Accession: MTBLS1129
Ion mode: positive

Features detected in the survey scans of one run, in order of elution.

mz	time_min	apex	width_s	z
368.845	1.52	6.2e3	2	-
250.939	1.52	4.2e3	2	-
101.950	1.52	4.1e3	24	-
168.025	1.52	3.8e3	2	-
302.077	1.52	3.6e3	1	-
149.954	1.52	3.4e3	1	-
153.040	1.53	8.2e3	7	-
255.945	1.53	7.7e3	3	-
369.034	1.53	3.2e3	6	-
236.999	1.54	4.0e3	4	-
141.959	1.54	2.4e4	52	-
279.910	1.56	3.1e3	3	-
165.047	1.57	6.7e3	31	-
202.013	1.57	3.2e3	8	-
236.995	1.59	4.3e3	4	-
146.978	1.59	3.5e3	5	-
257.975	1.59	5.9e3	4	-
176.556	1.59	4.0e3	24	-
239.966	1.59	3.5e3	13	-
112.006	1.60	4.5e3	50	-
218.977	1.61	4.5e3	6	-
145.001	1.61	3.5e3	13	-
289.927	1.61	3.5e3	29	-
307.904	1.62	3.6e3	5	-
169.096	1.63	3.9e3	3	-
255.006	1.63	3.4e3	3	-
181.133	1.64	4.0e3	7	-
257.979	1.64	5.9e3	3	-
158.961	1.66	7.0e3	11	-
202.070	1.66	1.8e4	5	-
180.088	1.66	1.4e4	4	-
218.046	1.67	5.3e3	3	-
274.965	1.68	3.6e3	2	-
218.974	1.68	4.4e3	5	-
182.985	1.69	3.3e3	34	-
218.151	1.70	9.2e3	24	-
79.018	1.70	8.1e3	30	-
152.056	1.70	8.1e3	6	-
255.942	1.70	6.9e3	3	-
290.085	1.70	4.5e3	5	-
